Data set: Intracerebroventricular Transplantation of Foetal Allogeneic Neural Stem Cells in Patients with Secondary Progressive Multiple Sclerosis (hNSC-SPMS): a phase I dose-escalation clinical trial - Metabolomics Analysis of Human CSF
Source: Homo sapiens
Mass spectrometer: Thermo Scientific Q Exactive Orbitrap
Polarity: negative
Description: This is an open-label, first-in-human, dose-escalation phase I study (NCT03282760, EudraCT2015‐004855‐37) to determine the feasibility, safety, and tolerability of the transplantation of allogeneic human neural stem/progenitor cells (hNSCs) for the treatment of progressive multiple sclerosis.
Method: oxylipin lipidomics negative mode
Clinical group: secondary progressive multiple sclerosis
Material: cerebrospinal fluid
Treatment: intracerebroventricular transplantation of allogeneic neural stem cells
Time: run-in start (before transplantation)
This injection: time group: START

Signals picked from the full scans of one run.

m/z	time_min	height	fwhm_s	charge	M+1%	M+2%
120.0554	4.92	5.6e4	24	-	-	-
146.9820	4.92	4.3e4	25	-	-	-
121.0395	4.92	3.9e4	24	-	-	-
520.3855	4.92	3.4e4	2	-	-	-
156.8939	4.92	3.3e4	24	-	-	-
128.0341	4.92	3.2e4	24	-	-	-
112.0391	4.92	2.6e4	24	-	-	-
303.9886	4.92	2.6e4	22	-	-	-
201.1127	4.92	2.4e4	13	-	-	-
429.2851	4.92	2.1e4	2	-	-	-
113.0707	4.93	1.7e5	22	-	-	-
137.0709	4.93	5.0e4	23	-	-	-
105.0445	4.93	2.8e4	13	-	-	-
108.0441	4.93	2.7e4	24	-	-	-
185.0812	4.93	2.7e4	23	-	-	-
204.9400	4.93	2.0e4	22	-	-	-
223.3742	4.94	9.1e4	4	-	-	-
239.4434	4.94	6.4e4	4	-	-	-
491.0901	4.94	2.9e4	3	-	-	-
185.0995	4.94	2.1e4	4	-	-	-
499.0721	4.94	2.8e5	3	1	37	44
301.0058	4.94	2.7e5	2	-	-	-
509.1005	4.94	2.6e5	3	1	44	27
419.0509	4.94	1.9e5	3	1	36	-
441.0327	4.94	1.6e5	2	-	-	-
343.0526	4.94	1.4e5	2	-	-	-
347.2441	4.94	1.2e5	3	1	21	-
553.1272	4.94	9.9e4	3	1	47	23
228.9658	4.94	8.6e4	3	-	-	-
509.0086	4.94	6.9e4	3	1	47	23
271.2281	4.94	5.2e4	5	-	-	-
271.0131	4.94	5.0e4	2	-	-	-
608.3185	4.94	4.7e4	2	-	-	-
480.3093	4.94	4.4e4	2	-	-	-
667.0479	4.94	3.7e4	2	-	-	-
530.3019	4.94	3.3e4	3	-	-	-
567.1428	4.94	3.2e4	2	-	-	-
418.9588	4.94	3.1e4	2	-	-	-
396.3121	4.94	3.0e4	2	-	-	-
526.0911	4.94	2.8e4	2	-	-	-
409.1359	4.94	2.8e4	3	-	-	-
503.0672	4.94	2.8e4	3	-	-	-
347.0111	4.94	2.6e4	3	-	-	-
759.0433	4.94	2.4e4	1	-	-	-
689.0925	4.94	2.4e4	3	-	-	-
645.0660	4.95	2.1e5	2	1	57	40
407.1874	4.95	1.7e5	9	1	20	-
635.0370	4.95	6.9e4	2	1	55	67
583.0289	4.95	6.7e4	3	1	39	35
337.2154	4.95	2.5e4	2	-	-	-
713.0537	4.95	2.2e4	3	-	-	-
341.2697	4.96	2.5e4	4	-	-	-
299.2591	4.96	6.4e4	3	-	-	-
160.8917	4.96	3.9e4	14	-	-	-
647.1083	4.96	3.6e4	3	1	47	61
261.1345	4.97	8.3e4	3	-	-	-
627.4959	4.97	2.8e4	4	1	47	-
270.2155	4.97	2.3e4	7	-	-	-
635.4257	4.97	4.3e4	4	1	41	-
289.9369	4.99	2.2e4	21	-	-	-
381.2318	4.99	1.1e5	3	1	24	-
307.1950	4.99	1.0e5	3	1	15	-
643.0865	4.99	6.5e4	3	1	51	23
397.1585	4.99	4.1e4	7	-	-	-
141.0658	4.99	3.1e4	23	-	-	-
585.4486	4.99	2.4e4	4	-	-	-
317.0546	4.99	2.2e4	7	-	-	-
597.0812	5.00	1.6e5	3	1	57	33
425.0711	5.00	6.5e4	3	1	26	-
472.3281	5.00	4.0e4	3	-	-	-
424.0743	5.00	4.0e4	3	-	-	-
309.0837	5.00	2.1e4	2	-	-	-
477.1291	5.00	3.5e4	3	-	-	-
419.0509	5.01	3.1e5	3	1	27	15
463.0956	5.01	2.9e5	3	1	39	22
343.0527	5.01	2.3e5	2	1	22	12
499.0723	5.01	2.1e5	2	1	38	52
441.0327	5.01	1.9e5	2	1	29	16
228.9658	5.01	1.4e5	2	-	-	-
224.0321	5.01	1.0e5	4	-	-	-
553.1274	5.01	8.0e4	3	1	52	-
302.0048	5.01	7.4e4	2	-	-	-
303.0024	5.01	5.4e4	2	-	-	-
347.0113	5.01	4.8e4	2	-	-	-
229.9652	5.01	2.3e4	2	-	-	-
727.4438	5.01	2.0e4	2	-	-	-
255.2329	5.02	2.0e5	10	1	16	-
544.3856	5.02	1.0e5	3	1	41	-
271.0132	5.02	8.1e4	2	-	-	-
227.2013	5.02	6.6e4	3	-	-	-
593.4537	5.02	6.4e4	4	1	42	-
377.0386	5.02	5.7e4	2	-	-	-
323.2205	5.02	4.1e4	5	-	-	-
337.2152	5.02	3.6e4	3	-	-	-
526.0910	5.02	2.5e4	2	-	-	-
389.0586	5.02	2.0e4	2	-	-	-
241.2169	5.02	2.0e4	12	-	-	-
347.2440	5.02	1.3e5	3	1	17	-
283.2644	5.02	1.1e5	4	1	18	-
299.2018	5.02	5.9e4	2	-	-	-
